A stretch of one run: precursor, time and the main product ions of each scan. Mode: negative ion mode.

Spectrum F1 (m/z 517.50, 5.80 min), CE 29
341.45 3
385.34 64
386.49 19
427.38 100
428.57 37
487.46 5
517.48 5

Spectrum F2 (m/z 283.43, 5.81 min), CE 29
174.21 6
184.80 4
211.09 5
238.39 4
239.22 11
241.31 3
264.34 11
265.30 100
266.35 23
283.15 91

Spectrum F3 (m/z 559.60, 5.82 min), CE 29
427.46 100
428.44 33

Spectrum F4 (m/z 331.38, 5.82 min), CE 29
313.37 100
314.34 21
331.38 25

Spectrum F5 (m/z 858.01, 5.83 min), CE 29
695.56 11
696.72 4
721.71 19
722.68 5
780.44 100
781.60 16
794.60 9

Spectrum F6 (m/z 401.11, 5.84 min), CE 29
151.14 6
173.17 4
174.18 4
205.32 6
229.26 7
265.14 13
267.18 20
268.93 8
280.26 7
283.39 34
293.33 9
311.35 100
312.46 10
313.86 10
329.49 5
337.50 10
344.99 5
345.69 11
356.81 64
357.44 19
359.53 14
369.32 8
370.35 6
373.27 11
383.52 56
385.42 40
386.64 22
392.30 7

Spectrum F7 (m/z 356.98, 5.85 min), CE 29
242.86 3
295.15 24
296.33 4
313.27 100
314.36 24
331.37 17
332.32 3
357.32 7

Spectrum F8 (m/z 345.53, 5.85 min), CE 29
313.33 100
314.28 23
331.37 30
332.48 6

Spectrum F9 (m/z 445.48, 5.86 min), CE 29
190.99 12
295.23 5
313.28 100
314.24 21
331.39 19
332.38 5
415.40 39
416.39 14
427.43 15
428.54 5

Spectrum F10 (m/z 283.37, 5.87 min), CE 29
264.07 4
265.21 100
266.29 33
283.38 99

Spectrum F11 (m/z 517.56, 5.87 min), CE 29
341.46 3
385.38 64
386.40 21
427.44 100
428.51 28
487.36 4
517.46 4

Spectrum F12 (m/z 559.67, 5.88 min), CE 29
427.40 100
428.53 32

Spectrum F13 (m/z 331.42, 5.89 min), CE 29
313.35 100
314.37 23
331.29 27

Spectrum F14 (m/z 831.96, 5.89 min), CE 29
699.79 100
700.78 44
741.77 83
742.80 48

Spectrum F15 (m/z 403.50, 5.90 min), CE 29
148.95 10
313.37 78
314.37 17
331.45 16
332.41 3
387.32 100
388.30 30

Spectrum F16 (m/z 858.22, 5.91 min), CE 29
695.56 11
696.56 7
697.67 18
721.60 15
722.55 16
723.64 36
724.62 9
735.56 7
766.68 3
767.67 8
780.46 94
781.49 57
782.61 100
794.63 18
795.63 4
796.57 8
797.69 6

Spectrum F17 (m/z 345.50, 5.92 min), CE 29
313.29 100
314.25 24
331.26 28
332.31 7

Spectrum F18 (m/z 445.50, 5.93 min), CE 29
191.02 12
295.33 6
313.34 100
314.42 20
331.27 18
332.43 5
415.40 40
416.39 13
427.47 15
428.48 5

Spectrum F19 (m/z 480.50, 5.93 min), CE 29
408.33 6
409.42 100
410.47 22
423.34 7
424.32 68
425.42 19
437.48 4

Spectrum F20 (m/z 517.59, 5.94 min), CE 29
341.39 4
385.44 61
386.51 17
427.47 100
428.59 28
517.60 5

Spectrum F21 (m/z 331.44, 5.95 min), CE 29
313.29 100
314.29 22
331.22 26

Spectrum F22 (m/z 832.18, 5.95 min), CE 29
699.75 100
700.80 51
741.87 83
742.83 46

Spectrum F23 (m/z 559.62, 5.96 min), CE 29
427.45 100
428.41 33

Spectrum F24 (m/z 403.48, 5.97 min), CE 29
148.83 12
313.30 76
314.30 17
331.25 16
332.40 4
387.45 100
388.41 26

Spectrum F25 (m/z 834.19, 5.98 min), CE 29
671.57 33
672.66 6
697.57 83
698.56 20
699.64 12
700.70 46
701.74 19
702.70 6
741.67 15
742.79 43
743.74 18
744.84 4
756.58 100
757.71 22

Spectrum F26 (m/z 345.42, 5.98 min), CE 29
313.33 100
314.26 23
331.31 29
332.37 8

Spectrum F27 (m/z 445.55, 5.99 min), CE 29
191.02 12
295.38 6
313.28 100
314.25 23
331.38 20
332.39 5
415.45 43
416.50 13
427.41 15
428.44 6

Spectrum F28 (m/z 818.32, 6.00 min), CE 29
656.66 3
671.23 57
687.63 4
697.48 100
698.58 19
727.78 5
728.89 7
741.46 12
742.44 11
743.56 4
756.15 9
756.76 80
786.61 3
801.83 3

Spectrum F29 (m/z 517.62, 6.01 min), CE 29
385.29 61
386.41 15
427.40 100
428.40 26
487.43 5
517.55 4

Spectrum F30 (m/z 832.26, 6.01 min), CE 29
670.77 3
697.66 9
699.75 100
700.82 49
741.84 91
742.81 50
756.67 9

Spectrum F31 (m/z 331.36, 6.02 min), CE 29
313.23 100
314.26 25
331.25 27

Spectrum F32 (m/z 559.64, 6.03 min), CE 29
427.40 100
428.48 31

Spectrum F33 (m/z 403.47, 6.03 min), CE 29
148.83 12
313.29 80
314.43 18
331.28 16
332.39 4
387.41 100
388.37 31

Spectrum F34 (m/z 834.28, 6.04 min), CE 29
671.49 30
672.50 9
697.56 80
698.59 27
699.66 12
700.77 29
701.76 12
702.90 4
741.64 11
742.68 30
743.73 12
744.78 3
756.61 100
757.64 30

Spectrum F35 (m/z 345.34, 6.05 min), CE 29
313.31 100
314.26 23
331.39 30
332.34 9

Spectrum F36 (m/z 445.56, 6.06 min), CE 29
191.03 12
295.30 5
313.30 100
314.28 21
331.31 18
332.38 5
415.36 41
416.42 13
427.43 14
428.51 5

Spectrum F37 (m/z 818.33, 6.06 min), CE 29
670.91 14
671.64 28
687.63 4
697.46 91
698.46 18
727.79 11
728.97 5
741.62 10
742.56 18
743.61 6
756.57 100

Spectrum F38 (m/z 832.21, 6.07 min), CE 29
670.92 4
671.78 4
697.52 9
699.73 100
700.75 45
741.79 85
742.88 45
756.58 15

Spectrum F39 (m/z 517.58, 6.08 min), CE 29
385.33 66
386.31 19
427.42 100
428.46 32
487.47 4
517.59 3

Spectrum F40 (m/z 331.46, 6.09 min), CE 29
313.38 100
314.34 22
331.34 26

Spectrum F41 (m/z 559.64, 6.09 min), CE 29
427.45 100
428.43 32

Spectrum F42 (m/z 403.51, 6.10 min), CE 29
148.91 10
313.32 74
314.34 18
331.32 15
332.39 4
387.41 100
388.40 31

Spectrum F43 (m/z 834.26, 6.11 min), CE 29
671.55 29
672.59 5
697.63 79
698.64 23
699.83 10
700.83 23
701.85 11
741.69 13
742.75 23
743.76 11
744.90 3
756.55 100
757.56 16

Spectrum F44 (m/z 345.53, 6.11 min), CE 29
313.31 100
314.23 24
331.29 28
332.28 8

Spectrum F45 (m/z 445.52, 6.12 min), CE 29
191.04 12
295.38 6
313.39 100
314.37 19
331.34 18
332.35 5
415.34 40
416.47 13
427.42 15
428.59 5

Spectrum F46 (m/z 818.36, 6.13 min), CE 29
670.77 6
671.45 41
687.70 7
697.54 93
698.58 17
727.80 9
728.89 7
741.59 15
742.62 23
743.60 6
756.56 100

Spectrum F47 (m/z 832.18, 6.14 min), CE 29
697.73 4
699.05 3
699.70 100
700.72 54
741.80 87
742.85 52
756.58 5

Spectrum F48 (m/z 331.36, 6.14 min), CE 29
313.36 100
314.37 20
331.32 26

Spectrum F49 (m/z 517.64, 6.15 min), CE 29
341.37 4
385.38 68
386.42 21
427.44 100
428.38 39
487.39 3
517.42 6

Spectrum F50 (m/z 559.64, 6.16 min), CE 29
427.49 100
428.47 32

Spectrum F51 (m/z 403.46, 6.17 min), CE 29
148.97 12
313.40 82
314.43 18
331.36 16
332.37 4
387.39 100
388.38 34

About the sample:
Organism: Nicotiana tabacum
Strain: White Burley
Method: LC-MS negative ion mode, Thermo LTQ
Material: leaf
Title: M-CMV infected Nicotiana tabacum
